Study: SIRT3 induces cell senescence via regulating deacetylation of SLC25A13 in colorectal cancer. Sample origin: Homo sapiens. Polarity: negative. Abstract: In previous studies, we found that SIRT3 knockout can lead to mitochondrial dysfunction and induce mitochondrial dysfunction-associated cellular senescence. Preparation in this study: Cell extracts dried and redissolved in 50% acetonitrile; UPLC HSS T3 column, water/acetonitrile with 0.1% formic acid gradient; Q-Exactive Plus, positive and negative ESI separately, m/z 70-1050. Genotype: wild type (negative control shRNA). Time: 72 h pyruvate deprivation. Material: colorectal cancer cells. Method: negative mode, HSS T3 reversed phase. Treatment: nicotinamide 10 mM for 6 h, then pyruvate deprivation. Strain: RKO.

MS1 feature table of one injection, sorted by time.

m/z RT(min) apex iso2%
183.9326 12.44 1.3e6 -
448.2816 12.44 3.1e5 -
199.1324 12.44 2.4e5 -
578.2170 12.44 1.7e5 -
84.0072 12.45 2.1e6 -
205.9647 12.45 4.8e5 -
416.3364 12.47 5.5e5 -
284.2219 12.49 1.4e6 -
173.1166 12.49 1.5e5 -
134.8928 12.50 2.0e6 -
269.2111 12.50 1.7e6 -
135.8929 12.50 2.9e5 -
227.1035 12.50 1.7e5 -
114.9322 12.52 1.3e6 -
133.9217 12.52 6.8e5 -
98.9372 12.52 5.8e5 -
379.1777 12.52 4.5e5 -
130.9271 12.52 3.2e5 -
94.0028 12.52 3.1e5 -
287.2215 12.52 3.1e5 -
321.2420 12.52 2.5e5 -
347.2576 12.52 2.1e5 -
325.2734 12.52 2.0e5 -
480.3083 12.52 1.9e5 -
190.0717 12.52 1.8e5 -
97.0025 12.52 1.7e5 -
201.0757 12.52 1.7e5 -
85.0276 12.52 1.6e5 -
354.2634 12.53 1.8e6 -
352.2478 12.53 1.8e6 -
313.2372 12.53 1.8e6 -
342.2456 12.53 1.4e6 -
101.9318 12.53 1.3e6 -
722.5108 12.53 1.1e6 28
338.2324 12.53 1.0e6 -
340.2477 12.53 1.0e6 -
766.5365 12.53 1.0e6 27
146.9199 12.53 9.6e5 -
726.5414 12.53 8.6e5 -
295.2265 12.53 7.4e5 -
398.2531 12.53 7.4e5 -
746.5097 12.53 6.9e5 -
311.2215 12.53 6.7e5 -
764.5196 12.53 6.3e5 -
327.2526 12.53 5.9e5 -
231.9303 12.53 5.9e5 -
366.2634 12.53 5.9e5 -
312.2531 12.53 5.5e5 -
688.4894 12.53 5.4e5 -
773.5312 12.53 5.3e5 -
720.4947 12.53 5.1e5 -
397.1670 12.53 4.1e5 -
489.2754 12.53 3.8e5 -
324.2530 12.53 3.6e5 -
368.2429 12.53 3.6e5 -
199.0960 12.53 3.5e5 -
327.2163 12.53 3.3e5 -
96.8356 12.53 3.1e5 -
315.2526 12.53 3.1e5 -
173.0451 12.53 3.0e5 -
762.5016 12.53 3.0e5 -
329.2319 12.53 2.8e5 -
506.2867 12.53 2.8e5 -
382.2585 12.53 2.7e5 -
138.0290 12.53 2.3e5 -
293.2111 12.53 2.3e5 -
322.2372 12.53 2.2e5 -
306.2426 12.53 2.1e5 -
218.0669 12.53 2.1e5 -
204.0875 12.53 2.0e5 -
139.0130 12.53 2.0e5 -
502.2922 12.53 2.0e5 -
86.0229 12.53 1.9e5 -
101.9222 12.53 1.8e5 -
338.2688 12.53 1.6e5 -
742.5364 12.55 2.1e6 21
714.5053 12.55 1.7e6 -
646.4243 12.55 1.7e6 14
716.5208 12.55 1.6e6 10
383.2899 12.55 1.5e6 -
84.9493 12.55 1.0e6 -
748.5232 12.55 1.0e6 -
580.4921 12.55 8.5e5 -
594.3387 12.55 8.0e5 -
750.5417 12.55 7.5e5 -
410.1749 12.55 6.2e5 -
115.9145 12.55 5.7e5 -
740.5203 12.55 5.3e5 -
738.5052 12.55 5.2e5 -
171.1008 12.55 4.9e5 -
790.5333 12.55 4.7e5 -
865.4987 12.55 4.4e5 -
698.5106 12.55 4.3e5 -
672.4948 12.55 3.8e5 -
400.1461 12.55 3.8e5 -
712.4892 12.55 3.6e5 -
115.8777 12.55 3.3e5 -
218.1021 12.55 3.2e5 -
201.1116 12.55 3.0e5 -
686.4735 12.55 2.9e5 -
